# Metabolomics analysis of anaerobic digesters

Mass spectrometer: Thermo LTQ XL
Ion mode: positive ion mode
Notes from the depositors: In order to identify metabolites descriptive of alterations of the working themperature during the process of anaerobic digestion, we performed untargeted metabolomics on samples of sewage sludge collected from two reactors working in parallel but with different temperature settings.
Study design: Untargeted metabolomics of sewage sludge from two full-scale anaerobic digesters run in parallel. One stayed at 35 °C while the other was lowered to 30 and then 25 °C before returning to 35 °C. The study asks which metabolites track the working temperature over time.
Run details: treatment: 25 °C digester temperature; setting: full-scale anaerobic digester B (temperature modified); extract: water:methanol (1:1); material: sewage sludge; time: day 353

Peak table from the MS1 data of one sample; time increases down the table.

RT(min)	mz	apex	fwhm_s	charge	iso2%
16.05	655.382	1.2e4	12	-	-
16.05	411.321	8.9e3	20	-	-
16.06	200.019	3.8e4	14	-	-
16.06	503.375	1.5e4	4	-	-
16.06	306.264	9.5e3	20	-	-
16.08	60.045	1.8e4	22	-	-
16.08	286.119	1.7e4	7	-	-
16.09	206.991	1.0e4	22	-	-
16.09	168.123	8.9e3	19	-	-
16.09	131.162	8.7e3	6	-	-
16.09	512.930	8.5e3	12	-	-
16.09	356.939	8.4e3	10	-	-
16.11	101.071	5.4e4	73	-	-
16.11	98.975	2.5e4	11	-	-
16.11	524.305	1.2e4	15	-	-
16.11	436.945	1.2e4	10	-	-
16.12	158.996	3.9e5	16	-	-
16.12	164.107	4.3e4	4	-	-
16.14	200.018	3.2e4	16	-	-
16.14	143.994	1.0e4	19	-	-
16.15	165.109	1.6e5	24	-	-
16.15	223.010	8.9e3	10	-	-
16.17	144.982	3.3e4	78	-	-
16.17	141.005	1.4e4	9	-	-
16.17	330.336	1.3e4	18	-	-
16.17	268.103	9.8e3	9	-	-
16.17	356.472	8.7e3	8	-	-
16.18	219.037	2.0e4	21	-	-
16.18	370.295	1.4e4	24	-	-
16.20	287.117	6.3e4	21	1	-
16.20	124.095	2.3e4	30	-	-
16.20	114.091	2.0e4	12	-	-
16.20	200.030	1.6e4	31	-	-
16.20	166.113	1.5e4	33	-	-
16.20	96.922	1.5e4	11	-	-
16.20	81.520	1.4e4	22	-	-
16.20	200.042	1.3e4	6	-	-
16.20	158.988	1.0e4	10	-	-
16.21	98.975	2.0e4	12	-	-
16.21	268.097	1.9e4	15	-	-
16.23	273.167	9.9e3	6	-	-
16.27	146.094	1.5e4	7	-	-
16.27	60.057	1.2e4	33	-	-
16.27	200.010	1.0e4	8	-	-
16.29	77.071	2.7e4	49	-	-
16.29	158.985	2.2e4	21	-	-
16.29	306.264	1.1e4	9	-	-
16.29	207.159	9.1e3	4	-	-
16.29	330.336	8.7e3	6	-	-
16.30	590.425	1.4e4	30	-	-
16.30	391.284	1.3e4	66	-	-
16.30	166.114	9.7e3	28	-	-
16.30	195.122	9.7e3	13	-	-
16.32	198.950	1.9e4	42	-	-
16.32	261.047	8.5e3	7	-	-
16.33	567.328	3.0e4	54	1	-
16.33	139.991	1.6e4	21	-	-
16.33	330.897	1.2e4	29	-	-
16.33	82.026	1.1e4	6	-	-
16.33	204.141	8.7e3	25	-	-
16.34	246.207	2.0e4	5	-	-
16.34	177.007	8.5e3	6	-	-
16.36	164.106	4.3e4	3	-	-
16.36	164.121	1.2e4	10	-	-
16.36	150.094	1.1e4	28	-	-
16.37	83.060	9.7e3	11	-	-
16.39	158.996	4.1e5	20	-	-
16.39	104.992	2.5e4	20	-	-
16.39	168.123	1.0e4	8	-	-
16.39	321.131	8.9e3	19	-	-
16.42	170.128	2.4e4	7	-	-
16.43	200.018	2.9e4	20	-	-
16.43	153.090	1.8e4	20	-	-
16.43	305.156	9.7e3	8	-	-
16.43	307.488	8.9e3	6	-	-
16.45	114.091	1.5e4	17	-	-
16.45	80.993	1.3e4	8	-	-
16.46	114.893	1.3e4	20	-	-
16.46	503.376	9.1e3	4	-	-
16.48	98.975	3.1e4	13	-	-
16.48	158.985	2.2e4	10	-	-
16.49	287.116	7.0e4	5	-	-
16.52	158.982	1.2e4	28	-	-
16.52	267.172	1.0e4	19	-	-
16.52	139.990	1.0e4	25	-	-
16.54	286.107	8.8e3	10	-	-
16.54	172.907	8.4e3	6	-	-
16.55	268.103	9.0e3	26	-	-
16.55	163.133	8.4e3	7	-	-
16.57	74.096	1.2e5	107	-	-
16.57	261.131	9.3e3	5	-	-
16.58	87.091	8.8e4	28	-	-
16.58	118.086	4.1e4	58	-	-
16.58	286.120	9.5e3	13	-	-
16.60	101.071	5.4e4	7	-	-
16.60	524.306	1.1e4	35	-	-
16.60	256.939	1.1e4	20	-	-
16.60	185.021	1.0e4	28	-	-
16.60	199.180	9.7e3	10	-	-
16.63	164.106	5.4e4	20	-	-
